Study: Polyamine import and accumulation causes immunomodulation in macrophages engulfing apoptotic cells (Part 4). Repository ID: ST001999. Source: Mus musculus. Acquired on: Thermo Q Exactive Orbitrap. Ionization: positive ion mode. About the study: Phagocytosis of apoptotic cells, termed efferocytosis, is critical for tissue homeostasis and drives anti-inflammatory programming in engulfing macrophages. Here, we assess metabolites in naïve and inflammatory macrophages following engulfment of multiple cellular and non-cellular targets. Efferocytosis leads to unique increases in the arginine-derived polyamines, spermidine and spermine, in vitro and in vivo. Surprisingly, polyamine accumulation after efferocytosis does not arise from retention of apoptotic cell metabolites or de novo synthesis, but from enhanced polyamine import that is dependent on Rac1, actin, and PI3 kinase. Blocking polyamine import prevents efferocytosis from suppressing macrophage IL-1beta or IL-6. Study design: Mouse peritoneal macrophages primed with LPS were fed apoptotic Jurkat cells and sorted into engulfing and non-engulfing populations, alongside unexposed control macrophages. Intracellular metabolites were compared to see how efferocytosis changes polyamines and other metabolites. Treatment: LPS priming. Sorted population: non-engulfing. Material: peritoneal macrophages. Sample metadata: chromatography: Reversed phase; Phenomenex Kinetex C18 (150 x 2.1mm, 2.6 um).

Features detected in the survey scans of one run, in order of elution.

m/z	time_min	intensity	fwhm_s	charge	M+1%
225.015	0.74	6.5e4	1	-	-
301.029	0.74	5.8e4	2	-	-
316.994	0.75	1.3e5	2	-	-
265.022	0.75	1.2e5	3	-	-
374.952	0.75	7.2e4	2	-	-
436.952	0.75	4.7e4	1	-	-
198.097	0.75	4.9e5	4	-	-
180.086	0.75	1.3e5	3	-	-
226.128	0.75	1.3e5	3	-	-
307.996	0.75	1.1e5	2	-	-
296.020	0.75	7.2e4	2	-	-
326.161	0.76	9.0e4	3	-	-
147.031	0.76	7.5e4	43	-	-
414.970	0.76	6.5e4	2	-	-
309.993	0.76	5.1e4	2	-	-
291.906	0.77	7.7e4	6	-	-
111.092	0.77	5.4e5	7	-	-
112.076	0.77	2.3e5	65	-	-
203.139	0.77	8.2e4	9	-	-
121.053	0.77	8.0e4	4	-	-
241.216	0.77	5.5e4	9	-	-
154.086	0.77	5.4e4	56	-	-
178.086	0.77	4.4e4	3	-	-
131.118	0.78	4.3e5	12	-	-
107.071	0.78	3.9e5	74	-	-
210.127	0.78	2.3e5	65	1	20
229.906	0.78	1.9e5	11	-	-
203.974	0.78	1.5e5	11	-	-
175.913	0.78	1.4e5	11	-	-
251.888	0.78	1.2e5	6	-	-
231.903	0.78	7.7e4	7	-	-
585.926	0.78	6.3e4	6	-	-
153.127	0.78	5.1e4	5	-	-
260.010	0.78	5.1e4	4	-	-
541.962	0.78	4.5e4	4	-	-
187.107	0.78	4.4e4	4	-	-
354.866	0.78	4.3e4	2	-	-
153.077	0.78	4.0e4	3	-	-
88.076	0.78	1.5e6	14	1	4
198.010	0.78	3.1e5	11	-	-
117.102	0.78	3.0e5	7	-	-
275.934	0.78	1.7e5	9	-	-
487.949	0.78	1.6e5	9	-	-
234.956	0.78	1.6e5	12	-	-
210.009	0.78	1.4e5	8	-	-
270.932	0.78	1.1e5	6	-	-
216.939	0.78	1.0e5	10	-	-
236.956	0.78	9.9e4	12	-	-
127.979	0.78	9.3e4	8	-	-
245.944	0.78	9.3e4	9	-	-
237.913	0.78	7.2e4	8	-	-
404.970	0.78	6.8e4	13	-	-
175.090	0.78	6.5e4	57	-	-
147.984	0.78	6.4e4	7	-	-
211.984	0.78	6.0e4	12	-	-
231.874	0.78	4.9e4	1	-	-
189.010	0.78	4.6e4	3	-	-
186.112	0.78	4.2e4	3	-	-
256.889	0.78	4.0e4	2	-	-
383.964	0.78	3.8e4	3	-	-
465.967	0.79	3.7e5	11	1	19
104.071	0.79	3.1e5	34	-	-
235.916	0.79	2.0e5	8	-	-
297.916	0.79	1.1e5	5	-	-
116.011	0.79	1.1e5	9	-	-
126.091	0.79	6.9e4	59	-	-
184.933	0.79	5.2e4	8	-	-
218.984	0.79	9.5e5	15	1	4
443.985	0.79	5.9e5	12	1	13
173.916	0.79	1.8e5	13	-	-
405.964	0.79	1.3e5	18	-	-
214.942	0.79	1.2e5	9	-	-
200.007	0.79	9.0e4	11	-	-
316.960	0.79	6.7e4	8	-	-
130.018	0.79	6.0e4	5	-	-
563.944	0.79	5.5e4	5	-	-
252.848	0.79	4.8e4	2	-	-
147.113	0.79	4.4e4	3	-	-
128.046	0.79	4.2e4	2	-	-
274.900	0.79	3.5e4	3	-	-
168.982	0.80	1.1e5	11	-	-
169.006	0.80	5.8e4	5	-	-
197.117	0.80	4.4e4	6	-	-
255.231	0.81	1.0e5	59	-	-
192.032	0.81	6.2e4	9	-	-
209.153	0.81	4.7e4	9	-	-
158.012	0.81	1.4e5	9	-	-
187.000	0.81	7.4e4	20	-	-
369.040	0.82	1.0e5	8	-	-
106.087	0.82	7.5e4	5	-	-
182.029	0.82	6.6e4	8	-	-
209.983	0.82	6.0e4	4	-	-
105.520	0.82	5.3e4	4	-	-
159.102	0.82	4.4e4	5	-	-
104.046	0.82	4.0e4	4	-	-
308.090	0.82	3.9e5	3	-	-
330.072	0.82	7.0e4	2	-	-
86.024	0.82	6.2e4	53	-	-
142.050	0.82	4.4e4	3	-	-
134.118	0.82	4.1e4	3	-	-
137.046	0.83	3.1e5	3	-	-
97.534	0.83	2.0e5	7	-	-
120.066	0.83	9.8e4	6	-	-
113.035	0.83	5.1e4	16	-	-
160.116	0.83	4.7e4	7	-	-
99.092	0.84	6.8e4	8	-	-
205.003	0.84	5.3e4	6	-	-
145.097	0.84	7.1e4	59	-	-
86.026	0.84	6.9e4	6	-	-
106.539	0.85	1.6e5	8	-	-
95.032	0.85	1.2e5	8	-	-
384.984	0.85	8.3e4	17	-	-
166.053	0.85	6.5e4	1	-	-
111.044	0.85	5.8e4	22	-	-
82.066	0.85	4.1e4	4	-	-
74.025	0.85	3.6e4	3	-	-
114.055	0.85	5.0e5	66	-	-
144.065	0.85	4.6e5	65	-	-
128.071	0.85	4.3e5	72	-	-
121.040	0.85	3.7e5	2	-	-
118.050	0.85	2.8e5	78	-	-
115.087	0.85	2.6e5	63	-	-
158.981	0.85	2.4e5	18	-	-
170.957	0.85	1.9e5	11	-	-
215.016	0.85	1.2e5	3	-	-
252.943	0.85	7.5e4	17	-	-
358.995	0.85	7.4e4	52	-	-
210.060	0.85	6.9e4	2	-	-
399.012	0.85	6.5e4	20	-	-
176.055	0.85	6.1e4	12	-	-
191.926	0.85	6.1e4	12	-	-
136.035	0.85	5.7e4	2	-	-
152.071	0.85	5.3e4	11	-	-
153.055	0.85	5.3e4	23	-	-
188.968	0.85	5.2e4	8	-	-
75.056	0.86	1.2e6	63	-	-
103.051	0.86	1.2e6	78	-	-
158.081	0.86	1.2e6	63	1	16
102.055	0.86	8.3e5	65	-	-
156.984	0.86	7.6e5	18	-	-
130.050	0.86	7.2e5	4	-	-
143.081	0.86	5.3e5	65	-	-
139.050	0.86	4.8e5	2	-	-
403.967	0.86	3.9e5	19	-	-
160.097	0.86	3.8e5	75	-	-
168.960	0.86	2.9e5	11	-	-
146.081	0.86	2.5e5	75	-	-
379.990	0.86	1.6e5	12	-	-
223.963	0.86	1.3e5	14	-	-
434.990	0.86	9.4e4	14	-	-
145.990	0.86	7.8e4	8	-	-
224.948	0.86	7.7e4	12	-	-
209.987	0.86	7.6e4	18	-	-
186.993	0.86	6.7e4	9	-	-
264.989	0.86	6.7e4	10	-	-
180.958	0.86	6.6e4	10	-	-
175.942	0.86	6.6e4	6	-	-
241.973	0.86	5.0e4	7	-	-
140.988	0.86	4.6e4	6	-	-
159.101	0.86	4.3e4	2	-	-
71.061	0.86	4.3e4	6	-	-
227.164	0.86	4.0e4	3	-	-
175.108	0.86	3.9e4	2	-	-
268.103	0.86	1.2e5	3	-	-
119.082	0.86	1.2e5	11	-	-
135.965	0.86	8.1e4	16	-	-
186.971	0.86	7.5e4	17	-	-
205.971	0.86	5.9e4	9	-	-
228.978	0.86	5.7e4	16	-	-
193.930	0.86	5.6e4	14	-	-
156.065	0.86	5.6e4	22	-	-
228.898	0.86	4.7e4	8	-	-
130.086	0.87	5.3e5	75	-	-
170.981	0.87	9.5e4	12	-	-
117.955	0.87	6.7e4	17	-	-
186.008	0.87	6.4e4	10	-	-
104.046	0.87	5.2e4	8	-	-
195.968	0.87	3.7e5	14	-	-
115.958	0.87	2.3e5	17	-	-
127.075	0.87	1.7e5	75	-	-
149.940	0.87	9.8e4	21	-	-
132.984	0.87	9.2e4	13	-	-
162.992	0.87	5.5e4	4	-	-
113.096	0.87	5.0e4	13	-	-
104.529	0.87	3.9e4	2	-	-
227.200	0.88	6.4e4	57	-	-
213.184	0.89	6.2e4	57	-	-
186.112	0.89	4.1e4	8	-	-
159.065	0.89	4.3e4	6	-	-
435.038	0.90	5.9e4	15	-	-
195.138	0.90	4.4e4	2	-	-
88.040	0.90	4.3e5	62	-	-
174.112	0.90	3.3e5	63	-	-
190.987	0.90	2.2e5	12	-	-
146.961	0.90	1.9e5	15	-	-
142.086	0.90	1.7e5	70	-	-
417.962	0.90	1.0e5	14	-	-
176.991	0.90	9.0e4	16	-	-
238.927	0.90	9.0e4	15	-	-
197.153	0.90	5.2e4	25	-	-
187.096	0.90	4.2e4	8	-	-
128.951	0.91	5.7e5	15	-	-
169.977	0.91	5.3e5	20	-	-
214.003	0.91	3.7e5	13	-	-
133.968	0.91	2.7e5	15	-	-
174.994	0.91	2.4e5	18	-	-
99.045	0.91	2.2e5	64	-	-
177.957	0.91	2.0e5	16	-	-
111.541	0.91	1.8e5	5	-	-
124.051	0.91	1.8e5	68	-	-
182.081	0.91	1.5e5	6	-	-
151.978	0.91	8.1e4	14	-	-
127.112	0.91	7.4e4	58	-	-
176.953	0.91	6.9e4	24	-	-
370.999	0.91	6.3e4	24	-	-
85.051	0.91	6.2e4	24	-	-
117.074	0.91	6.1e4	57	-	-
171.959	0.91	5.7e4	22	-	-
419.958	0.91	5.7e4	13	-	-
154.097	0.91	5.4e4	4	-	-
137.096	0.91	5.3e4	7	-	-
197.117	0.91	4.7e4	8	-	-
560.078	0.91	4.5e4	6	-	-
118.032	0.91	4.5e4	6	-	-
142.967	0.91	4.3e4	5	-	-
85.060	0.91	4.3e4	2	-	-
142.050	0.91	3.8e4	4	-	-
123.044	0.91	1.4e5	65	-	-
174.957	0.91	1.3e5	29	-	-
111.985	0.91	1.0e5	21	-	-
391.283	0.91	9.6e4	58	-	-
131.930	0.91	8.6e4	30	-	-
114.972	0.91	7.8e4	25	-	-
113.017	0.91	4.6e4	2	-	-
78.769	0.91	3.8e4	4	-	-
113.060	0.92	2.1e5	66	-	-
331.053	0.92	1.3e5	15	-	-
131.070	0.93	4.9e4	4	-	-
124.076	0.93	4.5e4	3	-	-
211.169	0.93	5.2e4	12	-	-
211.131	0.93	3.7e4	3	-	-
315.094	0.94	8.7e4	14	-	-
82.066	0.94	4.3e4	3	-	-
215.983	0.94	4.1e4	4	-	-
112.040	0.97	1.3e5	15	-	-
209.153	0.97	4.9e4	3	-	-
191.956	0.97	4.8e4	5	-	-
173.117	0.97	4.6e4	4	-	-
315.054	0.97	4.2e4	2	-	-
429.021	0.97	9.5e4	16	-	-
117.055	0.97	6.3e4	56	-	-
208.004	0.97	5.8e4	22	-	-
105.043	0.97	5.3e4	12	-	-
141.055	0.97	5.2e4	14	-	-
116.082	0.97	5.0e4	22	-	-
85.060	0.97	3.9e4	3	-	-
110.020	0.98	1.5e6	11	-	-
190.979	0.98	7.8e4	26	-	-
159.065	0.98	4.1e4	4	-	-
113.017	0.98	6.5e4	3	-	-
186.131	0.98	6.3e4	50	-	-
345.016	0.98	5.9e4	34	-	-
211.984	0.98	5.5e4	6	-	-
153.127	0.98	5.1e4	4	-	-
210.932	0.98	4.5e4	4	-	-
189.959	0.99	1.6e5	21	-	-
133.105	0.99	6.2e4	8	-	-
107.529	0.99	5.1e4	4	-	-
83.086	0.99	4.9e4	15	-	-
142.097	0.99	4.5e4	3	-	-
130.097	0.99	4.2e4	4	-	-
99.014	0.99	9.3e4	12	-	-
271.226	0.99	4.2e4	2	-	-
137.082	0.99	4.0e4	4	-	-
119.086	1.01	5.5e4	57	-	-
94.006	1.01	3.7e4	2	-	-
137.096	1.02	4.8e4	13	-	-
132.102	1.02	1.0e6	10	-	-
367.990	1.02	9.3e5	44	-	-
337.061	1.02	3.5e5	35	-	-
324.001	1.02	6.7e4	30	-	-
355.011	1.02	5.4e4	20	-	-
369.024	1.02	5.2e4	4	-	-
128.118	1.02	4.8e4	5	-	-
217.954	1.02	4.7e4	2	-	-
141.102	1.02	4.7e4	5	-	-
112.062	1.02	4.7e4	6	-	-
139.098	1.02	4.1e4	3	-	-
91.524	1.02	4.0e4	5	-	-
353.026	1.03	1.3e5	39	-	-
151.096	1.03	1.2e5	15	-	-
137.071	1.03	5.0e4	15	-	-
192.976	1.03	4.3e4	3	-	-
123.092	1.03	4.3e4	4	-	-
187.107	1.03	4.0e4	3	-	-
350.014	1.04	7.1e4	17	-	-
156.138	1.04	6.0e4	10	-	-
470.987	1.04	5.2e4	3	-	-
102.038	1.04	4.8e4	4	-	-
113.096	1.05	4.3e4	11	-	-
131.070	1.05	4.4e4	2	-	-
85.077	1.06	7.6e5	46	-	-
126.103	1.06	1.6e5	49	-	-
159.965	1.06	3.7e4	3	-	-
478.969	1.06	5.7e4	22	-	-
77.999	1.06	4.4e4	4	-	-
170.081	1.07	5.1e4	15	-	-
74.099	1.07	4.2e4	4	-	-
173.078	1.08	7.7e4	14	-	-
130.509	1.08	7.4e4	24	-	-
660.080	1.08	7.4e4	33	-	-
209.153	1.08	5.4e4	13	-	-
184.485	1.08	5.1e4	6	-	-
196.993	1.08	5.1e4	3	-	-
117.955	1.08	5.0e4	4	-	-
238.145	1.08	4.9e4	12	-	-
123.092	1.08	4.7e4	6	-	-
136.087	1.08	4.6e4	6	-	-
124.076	1.08	4.5e4	4	-	-
85.060	1.08	4.0e4	4	-	-
110.522	1.09	1.6e5	27	-	-
368.993	1.09	1.1e5	31	-	-
196.154	1.09	6.7e4	9	-	-
71.061	1.09	6.0e4	39	-	-
119.014	1.09	4.7e4	4	-	-
151.039	1.09	4.2e4	4	-	-
116.053	1.09	4.2e4	6	-	-
170.117	1.09	4.0e4	2	-	-
112.040	1.10	1.3e5	7	-	-
140.082	1.10	9.2e4	58	-	-
100.030	1.10	4.5e4	3	-	-
211.132	1.10	4.3e4	5	-	-
118.032	1.10	4.2e4	5	-	-
187.133	1.10	3.9e4	4	-	-
87.045	1.10	1.1e5	54	-	-
138.066	1.10	8.3e4	61	-	-
126.077	1.10	5.8e4	50	-	-
99.014	1.11	8.9e4	5	-	-
160.116	1.11	6.0e4	12	-	-
144.138	1.11	5.0e4	4	-	-
111.044	1.11	5.2e4	7	-	-
148.097	1.11	4.1e4	3	-	-
104.046	1.11	3.6e4	3	-	-
81.521	1.12	8.5e5	16	-	-
84.960	1.12	1.8e5	47	-	-
85.065	1.12	8.6e4	61	-	-
123.049	1.13	6.5e4	18	-	-
128.118	1.13	4.8e4	9	-	-
130.123	1.13	4.3e4	3	-	-
159.965	1.13	4.1e4	1	-	-
81.045	1.13	3.8e4	2	-	-
139.050	1.13	3.7e4	5	-	-
159.113	1.14	6.2e5	32	-	-
338.064	1.14	4.9e4	3	-	-
197.117	1.14	4.7e4	6	-	-
84.081	1.14	4.0e5	66	-	-
99.014	1.14	1.1e5	2	-	-
157.988	1.14	5.5e4	17	-	-
191.001	1.14	5.4e4	7	-	-
153.127	1.14	4.4e4	3	-	-
271.226	1.14	4.1e4	3	-	-
128.082	1.15	4.7e4	3	-	-
141.051	1.15	4.0e4	2	-	-
241.216	1.15	5.9e4	45	-	-
94.546	1.16	5.3e4	6	-	-
85.060	1.16	4.4e4	4	-	-
101.080	1.16	4.0e4	3	-	-
171.993	1.17	4.6e5	47	-	-
335.019	1.17	7.3e4	40	-	-
676.045	1.17	5.2e4	2	-	-
176.991	1.17	5.2e4	2	-	-
187.107	1.17	4.4e4	7	-	-
115.017	1.17	4.3e4	3	-	-
124.076	1.17	3.8e4	3	-	-
136.087	1.17	3.5e4	3	-	-
81.521	1.17	9.8e5	8	-	-
302.019	1.17	2.9e5	41	-	-
158.003	1.17	2.7e5	38	-	-
173.030	1.17	1.4e5	43	-	-
156.966	1.17	1.1e5	46	-	-
99.014	1.17	9.2e4	3	-	-
137.082	1.17	5.8e4	9	-	-
359.043	1.17	5.7e4	29	-	-
157.028	1.17	5.5e4	5	-	-
253.010	1.17	5.4e4	3	-	-
104.046	1.17	5.1e4	5	-	-
147.990	1.17	4.9e4	2	-	-
101.097	1.17	4.5e4	6	-	-
178.086	1.17	3.7e4	4	-	-
94.046	1.18	3.8e5	53	-	-
218.033	1.18	8.8e4	37	-	-
180.044	1.18	6.3e4	9	-	-
131.070	1.18	4.1e4	2	-	-
100.113	1.19	2.5e5	29	-	-
143.039	1.19	2.2e5	43	-	-
87.092	1.19	2.1e5	52	-	-
113.036	1.19	7.5e4	5	-	-
200.007	1.19	5.8e4	3	-	-
345.986	1.19	5.0e4	9	-	-
384.984	1.19	4.8e4	2	-	-
